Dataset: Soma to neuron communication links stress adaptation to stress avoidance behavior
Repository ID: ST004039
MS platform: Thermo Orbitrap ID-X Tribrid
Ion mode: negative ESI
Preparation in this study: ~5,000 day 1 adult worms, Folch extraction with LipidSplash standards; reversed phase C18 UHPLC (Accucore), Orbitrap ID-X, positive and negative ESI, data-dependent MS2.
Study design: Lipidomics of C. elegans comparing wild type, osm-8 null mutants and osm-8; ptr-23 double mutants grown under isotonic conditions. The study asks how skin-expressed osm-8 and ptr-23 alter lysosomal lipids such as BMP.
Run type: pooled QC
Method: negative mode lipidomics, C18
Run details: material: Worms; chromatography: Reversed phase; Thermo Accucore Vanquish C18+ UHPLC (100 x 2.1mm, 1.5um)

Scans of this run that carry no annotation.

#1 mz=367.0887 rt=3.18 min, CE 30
104.1196 / 52 | 106.1043 / 45 | 150.9886 / 69 | 247.9447 / 49 | 351.0569 / 141 | 367.0893 / 1000

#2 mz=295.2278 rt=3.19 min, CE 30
52.8405 / 347 | 171.2680 / 404 | 295.2278 / 1000

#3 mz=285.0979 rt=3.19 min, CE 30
59.0138 / 1000

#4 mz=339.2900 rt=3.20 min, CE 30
75.0088 / 165 | 115.0040 / 112 | 143.9353 / 118 | 274.9509 / 143 | 298.9298 / 118 | 339.2927 / 1000

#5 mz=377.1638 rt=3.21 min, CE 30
59.0139 / 838 | 62.0360 / 661 | 93.1126 / 709 | 95.0512 / 759 | 266.1130 / 745 | 353.8044 / 778 | 361.1508 / 1000

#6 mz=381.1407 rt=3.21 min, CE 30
91.0220 / 419 | 159.0845 / 1000 | 199.8860 / 93 | 232.8952 / 107

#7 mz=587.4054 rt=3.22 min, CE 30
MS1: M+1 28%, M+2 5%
224.0692 / 98 | 288.2924 / 1000 | 289.2958 / 55 | 513.3691 / 534 | 514.3719 / 46

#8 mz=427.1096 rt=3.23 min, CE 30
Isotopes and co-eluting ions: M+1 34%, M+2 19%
59.0138 / 1000 | 172.8579 / 74 | 367.0890 / 918

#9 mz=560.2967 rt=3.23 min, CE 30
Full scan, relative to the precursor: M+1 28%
196.0382 / 32 | 281.2093 / 41 | 281.2485 / 1000 | 282.2526 / 59 | 478.2940 / 133

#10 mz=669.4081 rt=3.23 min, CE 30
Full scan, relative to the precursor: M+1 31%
80.9566 / 53 | 141.0167 / 1000 | 273.4879 / 55 | 513.3641 / 65

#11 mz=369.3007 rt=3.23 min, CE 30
59.0136 / 296 | 110.9392 / 140 | 114.8496 / 128 | 147.0251 / 131 | 369.3040 / 1000

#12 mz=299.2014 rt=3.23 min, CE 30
59.0139 / 61 | 87.0087 / 49 | 151.9837 / 22 | 186.0042 / 23 | 217.0028 / 48 | 299.2021 / 1000

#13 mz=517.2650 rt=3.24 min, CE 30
59.0138 / 1000 | 65.9429 / 415 | 87.0093 / 625 | 212.8430 / 449 | 214.8027 / 382

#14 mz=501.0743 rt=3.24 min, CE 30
59.0138 / 1000 | 70.8967 / 284 | 77.8758 / 320 | 113.0613 / 385 | 284.9757 / 880 | 353.0357 / 641 | 501.0760 / 810

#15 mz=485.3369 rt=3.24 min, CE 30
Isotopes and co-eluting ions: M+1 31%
59.0141 / 62 | 288.2516 / 38 | 288.2924 / 1000 | 289.2964 / 46 | 485.3402 / 43

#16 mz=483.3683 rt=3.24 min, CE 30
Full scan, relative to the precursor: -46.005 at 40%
52.9138 / 524 | 59.0140 / 1000 | 61.9880 / 502 | 170.9289 / 520 | 446.5326 / 555

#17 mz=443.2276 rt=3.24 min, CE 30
59.0140 / 1000 | 87.0088 / 404 | 185.9340 / 454 | 384.2904 / 433

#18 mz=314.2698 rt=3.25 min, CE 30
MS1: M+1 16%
53.9112 / 60 | 59.0138 / 240 | 69.9178 / 59 | 70.0296 / 882 | 86.0247 / 100 | 87.0091 / 147 | 178.1843 / 60 | 179.0951 / 57 | 225.2217 / 381 | 254.2498 / 171 | 257.8080 / 55 | 266.2496 / 325 | 268.2649 / 66 | 282.2444 / 158 | 286.2756 / 154 | 314.2726 / 1000

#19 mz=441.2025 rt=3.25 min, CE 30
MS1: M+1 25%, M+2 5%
59.0139 / 21 | 147.0792 / 10 | 381.3408 / 11 | 384.1323 / 20 | 397.3045 / 12 | 425.0758 / 12 | 441.2035 / 1000

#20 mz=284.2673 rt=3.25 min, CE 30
59.0140 / 172 | 87.0091 / 145 | 115.8403 / 89 | 163.9002 / 101 | 213.7847 / 116 | 278.8524 / 113 | 284.2675 / 1000

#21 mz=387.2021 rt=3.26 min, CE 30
59.0138 / 1000 | 143.0721 / 318 | 198.8852 / 229 | 274.9075 / 246 | 302.0554 / 246 | 387.2067 / 572

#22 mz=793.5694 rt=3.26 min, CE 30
88.9910 / 257 | 99.8582 / 290 | 281.2488 / 1000 | 516.0572 / 257

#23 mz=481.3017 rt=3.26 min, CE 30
95.6742 / 210 | 132.3004 / 217 | 282.2509 / 1000 | 283.2553 / 477 | 284.2585 / 570

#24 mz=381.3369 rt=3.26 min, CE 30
91.0220 / 366 | 159.0845 / 1000 | 299.2057 / 92 | 381.3403 / 557

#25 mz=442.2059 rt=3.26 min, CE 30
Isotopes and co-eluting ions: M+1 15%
68.9806 / 27 | 110.0098 / 21 | 231.9252 / 25 | 336.2108 / 25 | 423.0235 / 23 | 442.2062 / 1000

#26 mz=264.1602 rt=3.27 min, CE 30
68.0001 / 387 | 89.5416 / 415 | 96.4574 / 354 | 100.4241 / 455 | 108.6580 / 389 | 170.2641 / 452 | 240.8362 / 450 | 264.1613 / 1000

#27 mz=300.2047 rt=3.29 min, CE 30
59.0139 / 148 | 107.9225 / 86 | 221.7902 / 69 | 300.2049 / 1000

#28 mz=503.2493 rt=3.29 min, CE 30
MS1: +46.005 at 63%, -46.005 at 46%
59.0138 / 1000 | 87.0088 / 433 | 97.0662 / 454 | 113.0612 / 480

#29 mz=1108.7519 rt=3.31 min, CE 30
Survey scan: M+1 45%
224.0691 / 117 | 281.2483 / 796 | 288.2917 / 605 | 396.1356 / 66 | 506.3244 / 829 | 507.3309 / 79 | 511.6787 / 81 | 513.3691 / 1000

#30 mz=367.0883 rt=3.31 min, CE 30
50.9713 / 116 | 249.8324 / 105 | 335.1394 / 108 | 351.0580 / 211 | 367.0893 / 1000
